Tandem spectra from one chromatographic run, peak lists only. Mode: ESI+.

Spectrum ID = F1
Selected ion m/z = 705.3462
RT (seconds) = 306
n	m/z	INTENSITY
1	164.0925	4.95
2	165.0531	4.64
3	299.1603	3.47
4	301.1782	15.36
5	302.1830	3.63
6	317.1741	40.06
7	318.1744	7.56
8	331.1893	7.20
9	333.2050	2.91
10	365.1347	2.51
11	396.1452	7.06
12	397.1451	9.53
13	673.3542	2.97
14	705.3501	100.00

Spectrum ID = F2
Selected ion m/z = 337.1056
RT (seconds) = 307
n	m/z	INTENSITY
1	79.0562	15.75
2	88.0974	13.94
3	120.0921	11.88
4	121.8878	9.14
5	152.0485	4.94
6	212.9600	4.40
7	271.0974	7.94
8	290.8465	10.61
9	294.3132	12.94
10	308.1176	12.27
11	319.2445	13.88
12	337.1037	100.00

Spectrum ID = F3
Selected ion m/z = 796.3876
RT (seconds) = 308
n	m/z	INTENSITY
1	107.0860	1.97
2	284.1754	3.00
3	301.1805	1.97
4	315.1883	3.21
5	378.1913	1.79
6	456.1662	2.90
7	456.2224	2.42
8	487.1765	5.26
9	488.1911	6.03
10	514.2188	4.87
11	702.3667	2.60
12	764.3616	4.17
13	765.3829	2.04
14	796.3909	100.00

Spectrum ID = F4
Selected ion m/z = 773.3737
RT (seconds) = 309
n	m/z	INTENSITY
1	159.0770	2.34
2	228.1434	1.45
3	299.1616	1.61
4	315.1905	1.93
5	327.1998	1.19
6	401.1786	1.30
7	415.1725	1.36
8	433.2035	2.16
9	463.1587	1.47
10	465.1797	1.72
11	491.1948	8.20
12	492.1953	3.94
13	741.3437	4.68
14	773.3758	100.00

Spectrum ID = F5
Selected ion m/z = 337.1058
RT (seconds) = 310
n	m/z	INTENSITY
1	83.0446	69.87
2	109.1035	59.00
3	118.9702	52.30
4	148.9928	60.67
5	151.9753	68.20
6	152.9517	57.74
7	180.9459	91.63
8	240.1077	69.87
9	266.1938	100.00
10	277.1803	69.46
11	288.8989	59.41
12	294.3257	74.06
13	304.1376	51.05
14	310.1298	62.34

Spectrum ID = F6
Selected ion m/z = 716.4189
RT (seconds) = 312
n	m/z	INTENSITY
1	95.0867	13.98
2	107.0854	13.82
3	143.0868	12.61
4	147.1129	12.83
5	159.1164	11.58
6	259.1665	13.49
7	342.2090	14.77
8	374.1761	11.47
9	374.2295	15.03
10	406.2067	39.43
11	684.3972	71.63
12	685.3890	20.20
13	698.4101	28.96
14	716.4184	100.00

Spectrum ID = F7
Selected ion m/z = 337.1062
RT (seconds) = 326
n	m/z	INTENSITY
1	81.0670	14.67
2	109.0992	14.88
3	111.0819	11.54
4	121.1028	9.73
5	124.0504	6.86
6	155.1893	7.98
7	155.9868	7.60
8	188.0007	7.92
9	210.2105	7.39
10	230.9656	7.34
11	233.2236	7.02
12	243.0315	8.56
13	290.9056	10.47
14	337.1058	100.00

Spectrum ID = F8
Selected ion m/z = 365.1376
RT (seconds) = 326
n	m/z	INTENSITY
1	105.1259	9.33
2	131.0893	4.97
3	143.9208	5.13
4	154.9490	5.33
5	160.9506	12.12
6	212.9708	8.56
7	213.8885	5.98
8	221.8902	8.07
9	228.8864	7.87
10	274.8979	5.49
11	286.3152	5.01
12	300.8772	12.32
13	301.8760	17.49
14	365.1329	100.00

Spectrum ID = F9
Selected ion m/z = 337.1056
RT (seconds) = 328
n	m/z	INTENSITY
1	122.9347	9.84
2	133.0015	10.03
3	135.1099	8.75
4	137.1333	10.22
5	148.1139	7.46
6	153.1624	9.13
7	154.9595	16.59
8	165.8811	7.53
9	170.9316	8.81
10	180.9323	9.78
11	209.8772	8.36
12	214.9869	14.92
13	259.1324	9.20
14	337.1082	100.00

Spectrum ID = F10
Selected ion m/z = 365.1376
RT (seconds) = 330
n	m/z	INTENSITY
1	119.0145	6.01
2	123.0454	4.40
3	128.1370	4.49
4	194.1612	4.25
5	216.8313	4.17
6	237.9827	5.64
7	239.8494	4.11
8	249.9855	5.46
9	282.9299	4.40
10	286.3108	3.51
11	286.9910	4.25
12	300.8894	17.08
13	301.8741	3.56
14	365.1392	100.00

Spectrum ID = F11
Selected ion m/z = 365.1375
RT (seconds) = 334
n	m/z	INTENSITY
1	100.1096	7.46
2	111.9464	7.97
3	151.9678	10.80
4	155.9534	10.75
5	160.9378	9.23
6	213.9266	7.42
7	254.9613	10.60
8	264.2369	12.21
9	282.8714	20.03
10	284.2896	7.32
11	321.2522	11.30
12	342.0177	7.32
13	345.0590	7.37
14	365.1368	100.00

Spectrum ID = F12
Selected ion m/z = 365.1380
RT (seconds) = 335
n	m/z	INTENSITY
1	116.9860	3.28
2	133.9750	5.10
3	154.9984	4.13
4	161.0178	3.11
5	213.8864	3.08
6	247.8604	3.70
7	272.8793	14.65
8	282.8718	6.86
9	286.8747	3.11
10	290.8865	5.00
11	300.8769	3.88
12	302.8719	3.38
13	306.0609	4.43
14	365.1364	100.00

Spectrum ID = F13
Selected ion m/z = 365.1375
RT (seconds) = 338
n	m/z	INTENSITY
1	95.0468	7.26
2	118.9593	7.35
3	128.9373	10.31
4	155.9580	8.78
5	164.9442	10.31
6	172.9562	18.21
7	191.1089	8.32
8	207.0673	6.79
9	276.8770	6.84
10	290.8819	7.35
11	295.1506	6.98
12	300.8850	26.95
13	342.0166	7.67
14	365.1399	100.00

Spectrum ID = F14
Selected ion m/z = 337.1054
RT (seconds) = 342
n	m/z	INTENSITY
1	141.9268	7.12
2	142.9455	8.44
3	145.0772	10.17
4	153.0173	14.73
5	153.9606	8.30
6	154.9641	7.89
7	159.0829	13.83
8	184.9498	8.16
9	184.9689	11.69
10	221.1128	8.85
11	230.9788	13.42
12	233.9978	6.85
13	296.3243	6.16
14	337.1054	100.00

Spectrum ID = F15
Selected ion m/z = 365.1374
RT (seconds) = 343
n	m/z	INTENSITY
1	95.0378	5.26
2	105.0347	4.79
3	135.0065	4.57
4	154.9480	15.59
5	180.9960	5.74
6	196.8849	5.33
7	208.0627	4.85
8	220.8941	4.66
9	243.1001	4.88
10	269.0533	4.41
11	300.8840	19.12
12	302.8734	5.29
13	305.1364	4.91
14	365.1352	100.00

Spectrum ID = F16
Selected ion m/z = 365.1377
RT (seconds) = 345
n	m/z	INTENSITY
1	105.0322	12.06
2	115.9670	4.07
3	141.8498	3.87
4	162.9462	3.27
5	164.9374	3.15
6	177.0973	3.52
7	243.1038	3.92
8	244.1017	3.25
9	282.8718	14.03
10	288.9034	3.55
11	290.8919	3.60
12	300.8773	3.18
13	331.3466	5.91
14	365.1374	100.00

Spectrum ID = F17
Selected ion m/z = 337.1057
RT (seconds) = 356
n	m/z	INTENSITY
1	109.1049	12.95
2	133.0676	7.76
3	140.9508	11.57
4	152.9471	7.13
5	153.9609	9.25
6	155.9858	29.20
7	166.9850	8.82
8	172.9836	6.76
9	197.8645	6.63
10	198.9612	6.57
11	206.0879	10.38
12	297.9577	8.75
13	307.1068	6.26
14	337.1055	100.00

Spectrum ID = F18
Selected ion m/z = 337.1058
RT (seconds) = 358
n	m/z	INTENSITY
1	107.0646	7.04
2	120.9271	11.83
3	122.9455	11.71
4	134.9879	8.13
5	139.9241	12.56
6	147.1133	13.77
7	152.9530	14.93
8	155.9529	6.85
9	155.9860	7.77
10	167.9818	6.68
11	169.9852	13.23
12	210.2277	10.50
13	212.9562	7.16
14	337.1035	100.00

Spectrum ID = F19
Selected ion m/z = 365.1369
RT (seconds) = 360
n	m/z	INTENSITY
1	86.9934	6.55
2	88.1125	4.71
3	100.1062	5.83
4	124.9294	3.59
5	161.0144	3.64
6	161.9511	6.09
7	237.1120	3.80
8	243.1035	12.29
9	263.8912	4.41
10	282.8618	10.09
11	300.8802	9.78
12	319.0844	4.84
13	341.9976	6.55
14	365.1397	100.00

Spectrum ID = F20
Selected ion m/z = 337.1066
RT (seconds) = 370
n	m/z	INTENSITY
1	86.1015	12.54
2	132.9375	6.74
3	133.0997	6.79
4	149.0977	6.63
5	155.9906	14.60
6	156.9546	8.40
7	162.9475	6.98
8	164.9639	11.85
9	172.9566	12.78
10	187.1161	10.62
11	197.0151	6.93
12	232.9934	9.98
13	294.1333	8.31
14	337.1066	100.00

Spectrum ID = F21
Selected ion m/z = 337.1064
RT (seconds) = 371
n	m/z	INTENSITY
1	81.0670	4.58
2	134.9333	4.65
3	152.9509	11.29
4	155.9675	5.89
5	155.9886	18.33
6	156.9857	4.44
7	157.9471	5.04
8	170.9642	4.37
9	172.9552	7.72
10	172.9894	6.91
11	200.9539	4.97
12	232.9956	6.17
13	263.1366	5.99
14	337.1075	100.00

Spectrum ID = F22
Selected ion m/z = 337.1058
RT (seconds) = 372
n	m/z	INTENSITY
1	116.9893	9.81
2	140.9520	7.60
3	146.8120	7.78
4	152.9507	16.39
5	153.9932	14.54
6	154.9540	18.37
7	155.9868	16.33
8	180.9625	7.72
9	212.9515	7.96
10	248.9867	7.60
11	258.9608	16.87
12	290.8871	10.17
13	319.1972	12.99
14	337.1061	100.00

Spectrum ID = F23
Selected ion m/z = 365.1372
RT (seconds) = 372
n	m/z	INTENSITY
1	154.9463	11.46
2	155.9547	13.87
3	159.9508	5.39
4	172.9569	11.50
5	184.8891	4.60
6	200.9922	4.60
7	226.8802	7.56
8	243.0962	13.04
9	272.8754	6.08
10	282.8648	9.07
11	300.8778	15.73
12	301.8829	6.41
13	318.8882	6.96
14	365.1381	100.00

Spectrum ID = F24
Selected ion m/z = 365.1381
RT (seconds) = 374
n	m/z	INTENSITY
1	95.0857	5.74
2	123.0471	9.00
3	152.9516	5.98
4	155.9537	10.15
5	243.1007	8.42
6	254.8794	5.53
7	282.8803	10.11
8	283.8772	6.25
9	288.0213	5.80
10	300.8778	15.69
11	318.8918	8.08
12	324.3688	7.50
13	342.0136	11.95
14	365.1411	100.00

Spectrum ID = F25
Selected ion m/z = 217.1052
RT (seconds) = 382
n	m/z	INTENSITY
1	80.9473	6.37
2	121.9712	7.49
3	131.0897	17.81
4	133.9112	4.82
5	153.9374	19.10
6	172.8928	13.85
7	177.0803	12.39
8	189.1015	13.94
9	195.8999	8.78
10	217.1066	100.00

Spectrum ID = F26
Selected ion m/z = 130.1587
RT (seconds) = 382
n	m/z	INTENSITY
1	119.9954	9.07
2	130.1609	100.00

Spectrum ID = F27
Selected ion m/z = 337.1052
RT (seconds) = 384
n	m/z	INTENSITY
1	86.0966	7.76
2	104.1242	10.63
3	120.9221	8.60
4	152.9519	15.16
5	153.9608	10.93
6	155.9892	28.83
7	164.9635	10.75
8	167.9271	8.84
9	200.9850	15.88
10	216.9305	11.58
11	219.9270	7.88
12	256.2558	11.82
13	303.1302	12.42
14	337.1056	100.00

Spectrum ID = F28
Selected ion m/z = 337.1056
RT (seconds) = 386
n	m/z	INTENSITY
1	106.9086	7.89
2	110.1033	6.18
3	140.9543	16.16
4	152.9518	21.73
5	154.9685	31.15
6	155.9671	7.61
7	155.9911	11.98
8	156.9809	7.28
9	170.9642	11.60
10	173.0096	7.46
11	180.9496	9.84
12	217.9736	6.70
13	269.1378	7.75
14	337.1054	100.00

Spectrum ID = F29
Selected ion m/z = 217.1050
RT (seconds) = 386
n	m/z	INTENSITY
1	75.9266	4.20
2	77.0059	7.82
3	80.9498	12.47
4	88.0742	10.55
5	92.9490	6.92
6	98.8942	6.29
7	112.9107	9.69
8	115.0555	7.88
9	135.9232	16.27
10	138.9149	6.46
11	140.9207	7.82
12	143.9280	8.79
13	175.9657	7.03
14	217.1060	100.00

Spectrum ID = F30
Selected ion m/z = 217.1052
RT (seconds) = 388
n	m/z	INTENSITY
1	124.8947	11.13
2	140.9536	7.73
3	153.9579	15.10
4	154.9431	8.72
5	158.9585	9.92
6	170.9968	9.07
7	176.0845	10.85
8	195.9489	4.46
9	217.1068	100.00

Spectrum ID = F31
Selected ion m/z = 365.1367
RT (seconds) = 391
n	m/z	INTENSITY
1	80.9483	6.71
2	95.0847	6.71
3	152.9337	8.45
4	153.9546	11.41
5	159.9488	7.07
6	168.9328	6.00
7	213.8876	7.65
8	282.8678	16.60
9	290.8896	7.87
10	300.8817	15.39
11	304.8734	8.72
12	314.0132	11.46
13	341.7505	8.99
14	365.1365	100.00

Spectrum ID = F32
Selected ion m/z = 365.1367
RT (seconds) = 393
n	m/z	INTENSITY
1	93.0731	5.44
2	122.9365	4.39
3	154.9456	7.44
4	157.9531	5.64
5	207.0771	5.09
6	243.0997	10.21
7	248.9335	4.36
8	282.8700	11.94
9	290.8978	6.48
10	300.8092	6.65
11	300.8840	9.21
12	318.8916	5.09
13	324.3593	4.36
14	365.1388	100.00

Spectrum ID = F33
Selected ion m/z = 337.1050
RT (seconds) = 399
n	m/z	INTENSITY
1	100.1158	9.13
2	115.9624	9.27
3	135.1125	12.67
4	154.9667	13.54
5	169.0433	13.13
6	182.9448	14.93
7	185.0074	9.27
8	198.9555	31.05
9	215.0986	10.06
10	232.9755	15.33
11	258.9677	17.20
12	269.1056	12.93
13	296.3183	10.74
14	337.1041	100.00

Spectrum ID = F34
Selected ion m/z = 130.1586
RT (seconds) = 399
n	m/z	INTENSITY
1	116.9727	12.36
2	118.9658	5.18
3	130.1570	100.00

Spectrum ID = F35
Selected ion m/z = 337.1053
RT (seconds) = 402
n	m/z	INTENSITY
1	79.0225	38.03
2	122.9375	22.09
3	145.0738	25.09
4	154.9643	100.00
5	156.9345	27.52
6	158.9979	24.34
7	164.9525	26.77
8	178.0565	40.64
9	184.9682	23.78
10	213.9629	21.35
11	235.0950	26.41
12	258.9555	50.00
13	274.9843	22.67
14	277.1774	31.28

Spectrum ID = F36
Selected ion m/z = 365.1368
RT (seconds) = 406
n	m/z	INTENSITY
1	145.0911	5.95
2	153.9604	7.00
3	155.9567	6.84
4	158.9407	6.43
5	168.9291	6.01
6	187.9445	6.11
7	191.9417	5.69
8	207.0765	7.86
9	244.1021	9.42
10	276.8846	4.49
11	282.8815	7.38
12	300.8805	14.89
13	321.0835	5.03
14	365.1389	100.00

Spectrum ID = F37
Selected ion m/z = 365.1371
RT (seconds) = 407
n	m/z	INTENSITY
1	154.9444	7.92
2	160.9717	5.38
3	162.9992	5.82
4	172.9592	9.83
5	187.9462	4.64
6	188.9468	5.28
7	197.8658	5.15
8	207.0676	5.18
9	243.0975	7.09
10	279.1149	6.08
11	300.8786	32.32
12	304.8814	4.64
13	323.0525	4.64
14	365.1345	100.00

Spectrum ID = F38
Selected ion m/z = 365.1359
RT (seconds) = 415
n	m/z	INTENSITY
1	101.0614	4.80
2	105.0360	4.64
3	133.9742	4.87
4	152.9474	6.17
5	158.9254	6.56
6	161.0214	5.36
7	172.9533	4.54
8	204.8463	3.99
9	204.8853	4.41
10	256.8869	8.08
11	274.8987	4.54
12	300.8831	16.52
13	302.8838	6.95
14	365.1408	100.00

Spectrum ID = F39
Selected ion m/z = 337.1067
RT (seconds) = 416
n	m/z	INTENSITY
1	79.0200	5.05
2	103.9180	6.70
3	122.9471	13.66
4	134.9041	6.22
5	140.9514	5.71
6	154.9664	7.40
7	170.9583	10.41
8	193.1201	5.17
9	198.9609	6.15
10	216.9702	5.60
11	253.9748	5.25
12	263.1643	7.04
13	269.1007	5.40
14	337.1091	100.00

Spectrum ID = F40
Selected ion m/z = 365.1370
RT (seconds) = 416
n	m/z	INTENSITY
1	71.0840	5.16
2	105.0332	5.07
3	136.0905	4.20
4	139.9288	6.02
5	147.1158	4.75
6	155.9574	5.45
7	158.9166	5.91
8	205.0778	5.30
9	272.8880	6.43
10	277.1774	4.06
11	282.8677	12.40
12	290.8923	7.39
13	300.8834	12.19
14	365.1367	100.00

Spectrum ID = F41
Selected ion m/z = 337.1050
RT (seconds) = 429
n	m/z	INTENSITY
1	102.1285	8.26
2	152.9217	6.52
3	152.9522	13.75
4	154.9669	9.44
5	155.9911	13.15
6	156.9361	4.90
7	156.9904	5.58
8	242.9984	6.77
9	268.9984	9.39
10	276.9830	6.82
11	278.2472	8.95
12	298.9885	4.90
13	333.9620	5.73
14	337.1045	100.00

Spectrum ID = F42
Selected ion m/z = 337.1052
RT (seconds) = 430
n	m/z	INTENSITY
1	86.0597	8.92
2	132.9888	12.65
3	137.9641	9.06
4	152.9556	9.65
5	153.9957	13.96
6	154.9680	20.47
7	170.9653	10.89
8	176.9587	6.07
9	180.9464	13.53
10	205.9752	14.18
11	255.0995	5.92
12	268.9974	11.33
13	296.1584	7.02
14	337.1068	100.00

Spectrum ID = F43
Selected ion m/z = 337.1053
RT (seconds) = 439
n	m/z	INTENSITY
1	134.9992	5.73
2	152.9472	6.76
3	152.9862	11.67
4	154.9425	11.54
5	154.9704	4.98
6	170.9601	8.67
7	180.9514	5.12
8	184.8845	5.19
9	185.9454	11.54
10	211.0945	10.51
11	220.0835	9.56
12	291.1629	7.03
13	337.1044	100.00

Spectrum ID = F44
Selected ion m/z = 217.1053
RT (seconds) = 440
n	m/z	INTENSITY
1	75.9221	5.91
2	80.9469	21.36
3	120.9866	6.06
4	122.0877	3.13
5	131.0579	7.18
6	152.9463	4.25
7	217.1055	100.00

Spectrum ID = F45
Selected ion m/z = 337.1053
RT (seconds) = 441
n	m/z	INTENSITY
1	121.9288	55.59
2	122.9224	58.28
3	122.9409	73.26
4	152.9523	66.32
5	153.9617	54.02
6	156.9487	65.25
7	161.0204	63.10
8	164.9648	100.00
9	169.0154	72.72
10	172.0464	90.34
11	172.9741	52.41
12	201.0504	65.25
13	212.9779	62.57
14	219.9473	66.32

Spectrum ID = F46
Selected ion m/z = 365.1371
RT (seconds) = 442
n	m/z	INTENSITY
1	117.0578	4.15
2	147.9973	3.84
3	161.0206	12.94
4	162.9986	11.71
5	170.9639	4.95
6	177.0925	7.22
7	190.8759	5.33
8	232.8859	5.23
9	243.0943	4.18
10	282.8601	9.63
11	300.8911	4.95
12	301.8795	4.01
13	318.8899	4.57
14	365.1317	100.00

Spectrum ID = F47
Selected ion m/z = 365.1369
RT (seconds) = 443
n	m/z	INTENSITY
1	90.9760	5.81
2	106.0409	3.74
3	121.9357	8.12
4	149.0211	5.77
5	155.9510	6.53
6	162.9937	6.21
7	172.9556	4.98
8	264.9640	5.61
9	275.1278	5.41
10	279.2001	4.94
11	282.8646	5.65
12	290.9023	10.23
13	300.8444	4.70
14	365.1347	100.00

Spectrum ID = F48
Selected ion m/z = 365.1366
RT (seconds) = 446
n	m/z	INTENSITY
1	107.9678	7.85
2	152.9511	13.96
3	154.9473	15.05
4	155.8824	6.51
5	156.9866	7.95
6	158.9409	5.36
7	162.9954	10.03
8	230.9779	7.45
9	243.1000	12.92
10	281.1267	6.06
11	297.1592	13.21
12	300.8846	24.29
13	362.3303	6.16
14	365.1381	100.00

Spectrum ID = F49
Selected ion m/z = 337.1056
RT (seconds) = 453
n	m/z	INTENSITY
1	107.0528	8.42
2	132.9857	9.01
3	152.9525	20.68
4	153.0208	8.27
5	156.0764	13.29
6	164.9639	7.17
7	170.9675	12.11
8	192.0029	10.12
9	199.9565	8.20
10	200.9731	9.67
11	225.0437	7.60
12	269.0084	12.63
13	279.1981	6.43
14	337.1020	100.00

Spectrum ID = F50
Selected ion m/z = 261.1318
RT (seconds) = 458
n	m/z	INTENSITY
1	79.0207	4.13
2	105.0492	4.64
3	115.0538	3.15
4	132.0925	3.30
5	133.1010	3.56
6	139.9865	4.47
7	156.9644	10.99
8	170.9987	4.30
9	182.9441	2.66
10	189.0029	4.22
11	206.1214	3.52
12	219.0906	3.07
13	235.0935	3.28
14	261.1323	100.00

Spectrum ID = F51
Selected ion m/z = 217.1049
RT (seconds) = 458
n	m/z	INTENSITY
1	80.9465	14.09
2	102.9048	4.70
3	156.9268	6.10
4	171.9054	5.18
5	194.9933	11.23
6	217.1037	100.00

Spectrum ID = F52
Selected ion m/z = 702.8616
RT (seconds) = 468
n	m/z	INTENSITY
1	90.9757	100.00
2	108.9891	7.76
3	133.0904	8.72
4	158.9637	76.46
5	173.0969	8.36
6	212.9086	8.58
7	226.9512	83.59
8	307.1475	6.73
9	322.8694	12.10
10	362.9208	25.29
11	395.3582	9.25
12	411.8133	9.57
13	430.9148	12.88
14	610.3030	7.01

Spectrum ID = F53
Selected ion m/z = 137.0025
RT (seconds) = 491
n	m/z	INTENSITY
1	70.9571	8.00
2	76.9981	8.54
3	77.9870	33.94
4	79.0216	10.27
5	86.0024	30.81
6	86.9925	86.96
7	95.0087	96.48
8	95.9988	100.00
9	97.0062	17.03
10	104.0150	51.12
11	116.0041	18.86
12	116.9947	8.45
13	120.9827	5.97
14	125.0071	10.30

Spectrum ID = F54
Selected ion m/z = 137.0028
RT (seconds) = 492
n	m/z	INTENSITY
1	76.9991	7.86
2	77.9861	26.05
3	86.0050	12.17
4	86.9934	92.77
5	87.9953	10.91
6	95.0079	82.03
7	95.9996	100.00
8	97.0044	11.54
9	101.9986	6.68
10	104.0140	45.24
11	107.0007	7.46
12	109.9891	7.03
13	116.0059	16.61
14	125.0102	12.54

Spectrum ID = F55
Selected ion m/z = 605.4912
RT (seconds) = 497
n	m/z	INTENSITY
1	152.9469	45.29
2	155.9355	14.88
3	170.9568	100.00
4	171.9583	7.28
5	172.9549	6.34
6	173.9449	7.57
7	188.9684	21.13
8	247.9344	8.92
9	545.4895	91.60
10	545.9911	18.27
11	546.4870	11.10
12	565.9614	12.29
13	566.4873	8.45
14	575.4984	15.25

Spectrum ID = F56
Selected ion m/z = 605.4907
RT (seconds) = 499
n	m/z	INTENSITY
1	137.9232	7.01
2	152.9479	62.65
3	154.9442	6.63
4	155.9350	10.21
5	170.9575	100.00
6	173.9453	8.59
7	188.9689	15.52
8	247.9339	8.40
9	545.4885	76.46
10	545.9911	22.64
11	546.4926	17.11
12	565.9670	11.74
13	566.4849	11.31
14	575.4905	19.95

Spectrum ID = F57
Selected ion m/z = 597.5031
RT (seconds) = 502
n	m/z	INTENSITY
1	154.9865	7.13
2	172.9962	12.23
3	319.9450	5.96
4	344.2985	6.08
5	442.4856	12.06
6	442.5204	7.08
7	451.4987	9.96
8	507.5026	11.33
9	519.4908	18.91
10	528.4970	100.00
11	528.9982	13.26
12	537.5023	11.83
13	545.9517	8.28
14	565.9648	9.42

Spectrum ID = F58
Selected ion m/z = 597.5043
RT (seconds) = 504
n	m/z	INTENSITY
1	172.9986	9.01
2	250.9178	7.00
3	395.4845	7.34
4	431.9583	7.55
5	451.9969	7.53
6	498.5061	9.47
7	507.5039	11.83
8	519.4658	7.18
9	519.5026	26.07
10	528.4952	100.00
11	528.9971	17.71
12	529.4735	9.43
13	537.4965	13.76
14	582.2075	8.83

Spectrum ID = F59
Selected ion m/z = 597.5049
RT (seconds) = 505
n	m/z	INTENSITY
1	95.0102	5.18
2	154.9927	6.82
3	170.9535	5.29
4	321.9339	5.73
5	498.4972	8.74
6	507.5061	7.89
7	519.4932	13.38
8	528.4968	100.00
9	529.0031	29.64
10	529.4962	9.70
11	537.4979	16.52
12	545.9592	5.39
13	546.4880	5.05
14	565.9562	9.47

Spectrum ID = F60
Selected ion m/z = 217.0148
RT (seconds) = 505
n	m/z	INTENSITY
1	78.9976	21.64
2	88.0005	15.76
3	95.0087	42.60
4	96.0076	19.57
5	97.0072	57.96
6	104.0126	16.28
7	120.9887	8.48
8	123.9815	9.72
9	139.0008	25.42
10	141.9867	71.58
11	147.0063	11.83
12	147.9998	16.60
13	157.0109	100.00
14	174.9856	12.15

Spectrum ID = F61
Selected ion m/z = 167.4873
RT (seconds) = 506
n	m/z	INTENSITY
1	90.9466	32.76
2	92.9942	19.78
3	97.0079	20.41
4	100.0015	97.36
5	100.9920	34.94
6	101.9977	100.00
7	108.0159	37.92
8	109.0041	29.13
9	111.0038	52.34
10	120.9401	20.20
11	134.9549	56.69
12	138.0204	44.12
13	150.9513	32.15
14	152.9668	61.91

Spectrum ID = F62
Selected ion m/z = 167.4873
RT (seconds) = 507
n	m/z	INTENSITY
1	79.0193	36.50
2	90.9482	42.97
3	100.0011	100.00
4	101.9984	97.75
5	108.0171	80.03
6	109.0062	80.32
7	111.0030	58.25
8	123.9918	30.03
9	134.9200	39.82
10	134.9564	85.45
11	138.0195	37.52
12	138.9930	26.15
13	152.9298	51.51
14	152.9664	80.66

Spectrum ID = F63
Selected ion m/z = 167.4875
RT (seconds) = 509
n	m/z	INTENSITY
1	79.0210	36.74
2	87.0199	27.25
3	91.9849	29.03
4	100.0012	96.29
5	101.9979	100.00
6	108.0170	72.31
7	109.0086	76.61
8	110.0092	30.35
9	111.0016	33.47
10	134.9196	55.37
11	134.9554	64.26
12	138.0155	45.21
13	152.9330	35.28
14	152.9677	48.46

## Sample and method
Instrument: Maxis II HD Bruker q-TOF
Run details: run type: standard
Project: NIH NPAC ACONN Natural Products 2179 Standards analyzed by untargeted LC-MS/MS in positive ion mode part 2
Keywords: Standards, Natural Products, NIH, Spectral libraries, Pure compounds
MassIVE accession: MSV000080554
